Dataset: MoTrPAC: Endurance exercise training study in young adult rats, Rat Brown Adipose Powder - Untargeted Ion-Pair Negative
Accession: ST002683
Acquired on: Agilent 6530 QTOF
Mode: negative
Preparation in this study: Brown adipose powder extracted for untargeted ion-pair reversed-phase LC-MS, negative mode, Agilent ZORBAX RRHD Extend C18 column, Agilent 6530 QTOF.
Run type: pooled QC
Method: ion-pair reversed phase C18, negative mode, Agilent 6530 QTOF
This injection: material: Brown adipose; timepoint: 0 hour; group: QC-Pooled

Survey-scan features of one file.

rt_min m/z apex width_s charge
2.36 462.141 2.6e3 10 -
2.36 682.255 2.5e3 11 -
2.36 370.185 2.5e3 13 -
2.36 620.221 2.4e3 8 -
2.36 701.335 2.2e3 6 -
2.38 601.360 1.1e4 7 -
2.38 316.171 1.0e4 8 -
2.38 132.924 1.0e4 14 -
2.38 460.237 1.0e4 7 -
2.38 359.151 9.8e3 9 -
2.38 589.320 9.5e3 7 1
2.38 536.219 8.3e3 8 1
2.38 613.312 8.2e3 7 1
2.38 542.240 7.1e3 8 -
2.38 283.105 7.1e3 10 -
2.38 748.417 6.7e3 6 -
2.38 312.070 6.2e3 19 -
2.38 618.223 5.6e3 9 -
2.38 423.085 5.5e3 10 1
2.38 754.436 5.5e3 6 -
2.38 288.182 5.3e3 7 -
2.38 294.201 5.3e3 7 -
2.38 447.280 4.9e3 7 -
2.38 671.324 4.8e3 8 -
2.38 215.065 4.8e3 9 -
2.38 221.086 4.5e3 10 -
2.38 772.410 4.4e3 5 -
2.38 389.163 4.1e3 9 -
2.38 683.362 4.0e3 8 -
2.38 600.357 3.7e3 6 -
2.38 454.301 3.7e3 7 -
2.38 612.302 3.6e3 5 -
2.38 548.258 3.5e3 8 -
2.38 131.916 3.4e3 19 -
2.38 549.219 3.2e3 9 -
2.38 466.257 3.0e3 6 -
2.38 753.235 2.6e3 4 -
2.38 621.329 2.6e3 6 -
2.38 694.207 2.6e3 19 -
2.38 665.304 2.5e3 8 -
2.38 303.044 2.5e3 8 -
2.38 618.327 2.4e3 5 -
2.38 517.243 2.4e3 6 -
2.38 765.379 2.4e3 4 -
2.38 541.232 2.2e3 7 -
2.38 430.087 2.2e3 9 -
2.38 913.443 2.2e3 4 -
2.38 697.312 2.2e3 8 -
2.40 310.151 9.9e3 9 -
2.40 383.143 9.2e3 9 1
2.40 430.224 8.3e3 7 1
2.40 607.291 7.3e3 6 1
2.40 530.285 6.4e3 9 -
2.40 441.260 6.2e3 7 -
2.40 306.054 6.0e3 13 -
2.40 377.123 5.7e3 8 -
2.40 766.389 5.6e3 5 1
2.40 600.250 5.2e3 10 -
2.40 448.195 5.1e3 5 -
2.40 689.296 5.0e3 7 -
2.40 695.316 4.5e3 7 -
2.40 607.378 4.5e3 7 -
2.40 462.233 4.4e3 5 -
2.40 377.208 4.3e3 9 -
2.40 567.192 4.3e3 10 -
2.40 742.397 4.2e3 7 -
2.40 512.226 4.1e3 9 -
2.40 530.196 4.1e3 6 -
2.40 471.166 4.0e3 10 -
2.40 760.366 3.9e3 6 -
2.40 594.231 3.8e3 10 -
2.40 436.182 3.8e3 9 -
2.40 111.021 3.7e3 14 -
2.40 118.929 3.7e3 19 -
2.40 582.180 3.7e3 9 -
2.40 594.134 3.6e3 7 -
2.40 459.228 3.5e3 7 -
2.40 583.239 3.4e3 8 -
2.40 467.142 3.4e3 19 -
2.40 594.338 3.4e3 5 -
2.40 270.006 3.2e3 12 -
2.40 523.264 3.2e3 7 -
2.40 135.105 3.1e3 7 -
2.40 276.025 3.1e3 11 -
2.40 435.239 3.1e3 6 -
2.40 583.300 3.1e3 6 -
2.40 452.206 2.9e3 5 -
2.40 539.230 2.9e3 5 -
2.40 569.191 2.9e3 6 -
2.40 457.230 2.8e3 5 -
2.40 760.455 2.7e3 5 -
2.40 611.307 2.6e3 6 -
2.40 901.493 2.6e3 4 -
2.40 753.327 2.6e3 8 -
2.40 907.514 2.6e3 4 -
2.40 848.391 2.6e3 5 -
2.40 461.233 2.6e3 5 -
2.40 919.467 2.6e3 4 -
2.40 561.171 2.6e3 12 -
2.40 683.276 2.5e3 6 -
2.40 830.420 2.5e3 6 -
2.40 617.327 2.5e3 5 -
2.40 824.400 2.4e3 5 -
2.40 601.266 2.4e3 6 -
2.40 708.313 2.3e3 7 -
2.40 446.171 2.3e3 11 -
2.40 691.293 2.2e3 6 -
2.40 706.245 2.2e3 8 -
2.40 854.414 2.2e3 5 -
2.40 200.057 2.2e3 14 -
2.40 906.305 2.1e3 5 -
2.40 386.154 2.1e3 8 -
2.41 288.077 1.2e4 24 -
2.41 518.247 1.1e4 9 1
2.41 99.926 9.5e3 19 -
2.41 396.139 8.1e3 11 -
2.41 179.056 6.5e3 10 -
2.41 114.935 6.4e3 14 -
2.41 619.333 5.9e3 6 -
2.41 100.934 5.9e3 14 -
2.41 677.344 5.9e3 8 -
2.41 379.173 5.7e3 8 -
2.41 429.104 5.3e3 9 -
2.41 541.129 4.7e3 13 -
2.41 600.155 4.3e3 7 -
2.41 555.236 4.2e3 9 -
2.41 576.161 3.8e3 8 -
2.41 589.259 3.3e3 9 -
2.41 564.184 3.2e3 6 -
2.41 441.059 3.1e3 5 -
2.41 309.064 2.8e3 14 -
2.41 777.319 2.6e3 8 -
2.41 417.066 2.6e3 9 -
2.41 759.350 2.6e3 8 -
2.41 487.088 2.5e3 8 -
2.41 461.123 2.2e3 10 -
2.41 742.335 2.2e3 7 -
2.41 252.049 2.1e3 23 -
2.41 842.372 2.1e3 6 -
2.41 747.212 2.1e3 5 -
2.43 402.159 8.2e3 11 -
2.43 277.084 8.2e3 10 -
2.43 441.153 5.4e3 12 -
2.43 110.025 4.5e3 12 -
2.43 459.125 4.2e3 11 -
2.43 436.096 3.3e3 5 -
2.43 61.989 3.2e3 20 -
2.43 300.115 2.8e3 25 -
2.43 631.219 2.7e3 10 -
2.43 771.298 2.5e3 7 -
2.43 134.047 2.4e3 14 -
2.43 523.059 2.4e3 9 -
2.43 605.271 2.3e3 8 -
2.43 532.196 2.2e3 6 -
2.45 117.929 1.2e4 16 -
2.45 370.080 7.5e3 27 -
2.45 115.921 5.7e3 13 -
2.45 523.158 4.8e3 20 -
2.45 476.075 3.5e3 28 -
2.45 131.946 3.1e3 16 -
2.45 629.154 2.9e3 21 -
2.45 605.161 2.7e3 19 -
2.45 543.131 2.5e3 13 -
2.45 705.138 2.2e3 17 -
2.45 617.116 2.2e3 9 -
2.45 549.148 2.2e3 21 -
2.46 487.132 6.8e3 8 -
2.46 470.057 5.2e3 26 -
2.46 388.053 4.8e3 25 -
2.46 623.134 3.5e3 20 -
2.46 478.143 3.4e3 15 -
2.46 546.041 3.2e3 11 -
2.46 446.067 3.1e3 16 -
2.46 390.054 2.8e3 15 -
2.46 505.089 2.6e3 11 -
2.48 360.999 1.1e4 16 -
2.48 325.065 8.1e3 8 -
2.48 458.104 4.4e3 27 -
2.48 464.040 2.6e3 22 -
2.48 634.064 2.4e3 10 -
2.50 359.003 1.1e4 9 -
2.50 1045.009 9.0e3 4 -
2.50 1035.936 6.0e3 4 -
2.50 452.084 5.9e3 21 1
2.50 119.036 4.4e3 3 -
2.50 441.007 4.4e3 7 -
2.50 552.060 3.9e3 9 -
2.50 401.052 3.8e3 7 -
2.50 534.086 2.9e3 8 -
2.50 628.041 2.7e3 9 -
2.50 407.068 2.3e3 6 -
2.56 340.997 2.7e3 7 -
2.56 494.939 2.6e3 22 -
2.58 374.993 8.2e3 31 -
2.58 400.979 3.9e3 30 -
2.60 556.971 7.5e3 26 -
2.60 463.012 6.5e3 29 -
2.60 206.011 4.3e3 24 -
2.60 492.943 3.3e3 15 -
2.60 621.000 2.9e3 24 -
2.60 720.972 2.5e3 20 -
2.61 216.854 8.9e3 77 -
2.61 474.968 8.2e3 30 1
2.61 638.973 4.2e3 17 -
2.61 574.951 4.1e3 19 -
2.61 580.985 3.0e3 56 -
2.61 511.951 2.9e3 25 -
2.61 249.979 2.6e3 28 -
2.61 658.942 2.4e3 28 -
2.61 616.924 2.4e3 11 -
2.61 223.021 2.3e3 25 -
2.61 614.925 2.2e3 18 -
2.63 538.997 5.1e3 22 -
2.63 422.998 4.7e3 66 -
2.63 640.966 2.6e3 24 -
2.65 456.995 5.5e3 26 -
2.65 482.982 3.5e3 28 -
2.65 143.992 2.8e3 19 -
2.65 656.950 2.7e3 23 -
2.65 632.956 2.7e3 15 -
2.65 652.926 2.4e3 15 -
2.65 370.923 2.3e3 24 -
2.66 392.965 6.6e3 68 -
2.66 558.966 3.7e3 25 -
2.66 545.015 3.6e3 18 -
2.66 510.935 3.1e3 28 -
2.66 532.924 2.6e3 27 -
2.66 518.951 2.3e3 26 -
2.68 574.946 3.8e3 26 -
2.68 576.940 3.3e3 28 -
2.68 562.985 3.3e3 22 1
2.68 394.962 2.8e3 31 -
2.68 281.997 2.6e3 25 -
2.68 656.956 2.6e3 9 -
2.68 364.000 2.4e3 27 -
2.68 472.865 2.3e3 15 -
2.70 381.009 1.0e4 28 -
2.70 398.982 8.8e3 58 1
2.70 480.985 6.9e3 28 -
2.70 592.937 2.5e3 46 -
2.70 314.873 2.2e3 20 -
2.71 232.869 4.5e3 32 -
2.71 498.983 3.9e3 67 -
2.71 446.002 2.8e3 21 -
2.71 318.976 2.6e3 69 -
2.71 429.950 2.5e3 27 -
2.71 368.924 2.4e3 40 -
2.71 218.007 2.4e3 19 -
2.75 616.933 2.6e3 17 -
2.76 296.900 2.5e3 40 -
2.76 552.885 2.3e3 28 -
2.78 236.972 6.6e3 74 -
2.78 316.979 6.4e3 73 -
2.78 492.946 2.4e3 61 -
2.83 396.119 2.4e3 4 -
2.86 504.999 3.0e3 66 -
2.91 196.029 3.4e3 5 -
2.95 387.026 2.2e3 46 -
2.96 129.061 8.9e3 11 -
2.98 305.023 5.2e3 17 -
2.98 409.008 2.7e3 11 -
2.99 287.050 4.4e3 10 -
2.99 369.053 3.1e3 12 -
2.99 327.005 2.9e3 11 -
2.99 352.945 2.3e3 14 -
3.04 211.064 2.1e3 14 -
3.08 440.967 2.5e3 41 -
3.09 276.941 2.3e3 14 -
3.11 217.855 2.8e3 21 -
3.13 207.045 9.9e3 5 -
3.13 370.921 2.1e3 8 -
3.14 306.970 3.3e3 4 -
3.14 412.934 2.4e3 38 -
3.16 410.938 3.0e3 37 -
3.19 334.977 2.8e3 43 -
3.21 534.923 2.6e3 69 1
3.23 598.957 2.9e3 64 -
3.23 435.965 2.2e3 38 -
3.26 452.916 2.2e3 53 -
3.29 814.160 4.2e3 9 1
3.29 416.979 3.5e3 66 -
3.29 429.949 3.1e3 38 1
3.29 494.938 2.4e3 36 -
3.29 436.948 2.2e3 39 -
3.29 368.922 2.1e3 38 -
3.31 516.955 4.3e3 70 -
3.31 434.951 4.0e3 70 -
3.33 159.940 2.1e3 27 -
3.34 574.951 2.9e3 43 -
3.38 529.924 2.6e3 35 -
3.39 158.939 1.1e4 39 -
3.41 447.921 2.7e3 37 -
3.51 340.994 3.6e3 67 -
3.54 267.935 3.5e3 33 -
3.56 189.957 2.6e3 40 -
3.58 249.978 5.2e3 27 -
3.58 365.919 3.2e3 40 -
3.59 425.063 8.2e3 8 1
3.59 385.011 3.4e3 12 -
3.59 465.017 3.0e3 9 -
3.59 591.074 2.5e3 7 -
3.61 443.036 9.0e3 8 1
3.61 557.137 5.2e3 7 1
3.61 507.065 4.0e3 9 1
3.61 406.991 3.5e3 9 -
3.61 589.068 2.7e3 8 -
3.61 547.018 2.7e3 7 -
3.61 633.123 2.3e3 7 -
3.61 639.140 2.2e3 5 -
3.61 441.031 2.2e3 8 -
3.63 349.077 1.1e4 8 1
3.63 291.989 6.4e3 37 -
3.63 440.028 4.2e3 9 -
3.63 431.080 4.0e3 9 -
3.63 347.947 3.1e3 9 -
3.63 251.974 2.2e3 26 -
3.64 383.014 4.1e3 9 -
3.64 588.065 3.0e3 6 -
3.64 232.976 2.7e3 10 -
3.68 392.088 3.2e3 9 -
3.69 467.038 2.3e3 3 -
3.71 151.063 7.1e3 11 -
3.71 337.063 4.3e3 10 -
3.71 415.130 2.9e3 11 -
3.73 115.921 5.8e3 7 -
3.73 320.098 5.0e3 9 -
3.73 147.050 3.8e3 12 -
3.73 516.048 2.5e3 9 -
3.74 349.019 7.9e3 9 1
3.74 346.011 7.2e3 10 -
3.74 215.961 5.4e3 7 -
3.74 201.982 5.1e3 5 -
3.74 347.017 3.2e3 10 -
3.76 132.924 6.5e3 6 -
3.76 227.961 3.0e3 5 -
3.76 100.933 2.7e3 6 -
3.76 128.036 2.3e3 11 -
3.78 336.063 2.2e3 7 -
3.79 102.056 4.8e3 11 -
3.79 515.045 3.6e3 10 -
3.81 414.127 1.1e4 12 -
3.81 366.999 8.4e3 16 1
3.81 353.028 3.9e3 12 -
3.81 371.001 3.1e3 11 -
3.81 168.028 3.0e3 13 -
3.83 385.010 4.4e3 7 -
3.84 436.109 8.7e3 6 1
3.84 467.038 4.4e3 6 1
3.84 392.089 3.1e3 7 -
3.84 303.050 2.4e3 4 -
3.86 535.155 8.5e3 6 -
3.86 443.035 5.5e3 7 -
3.86 117.929 4.8e3 8 -
3.86 425.063 4.5e3 6 1
3.86 440.027 3.8e3 6 1
3.86 383.014 3.5e3 9 -
3.86 134.895 2.6e3 13 -
3.86 114.935 2.4e3 9 -
3.86 406.992 2.2e3 6 -
3.88 349.077 5.6e3 6 -
3.88 445.032 2.7e3 6 -
3.88 507.066 2.3e3 6 -
3.88 557.136 2.2e3 5 -
3.89 189.958 3.6e3 26 -
3.89 465.018 2.7e3 7 -
3.93 434.951 2.9e3 25 -
3.94 236.972 5.7e3 29 -
3.96 316.979 4.8e3 27 -
3.96 118.926 3.3e3 26 -
3.96 416.979 3.1e3 23 -
3.96 463.012 2.9e3 25 -
3.98 299.006 8.0e3 24 -
3.98 474.968 4.7e3 25 -
3.98 334.977 2.5e3 9 -
3.98 611.925 2.2e3 24 -
3.99 216.854 4.4e3 23 -
3.99 498.982 3.6e3 22 -
4.01 374.993 5.1e3 25 -
4.01 232.870 3.7e3 24 -
4.01 340.994 3.5e3 22 -
4.01 598.957 2.4e3 17 -
4.01 605.906 2.2e3 8 -
4.03 392.965 4.8e3 25 -
4.03 516.955 3.9e3 23 1
4.03 574.947 3.1e3 22 1
4.03 435.965 3.0e3 23 -
4.03 367.915 2.8e3 29 -
4.03 412.934 2.5e3 27 -
4.03 353.963 2.4e3 22 -
4.03 352.948 2.4e3 24 -
4.03 531.922 2.3e3 14 -
4.03 476.962 2.3e3 19 -
4.04 429.950 4.1e3 25 -
4.06 130.945 4.9e3 28 -
4.06 556.971 3.6e3 25 -
4.06 456.996 3.3e3 24 -
4.06 59.015 2.6e3 26 -
4.06 159.940 2.4e3 25 -
4.08 422.997 2.9e3 27 -
4.08 558.966 2.2e3 24 -
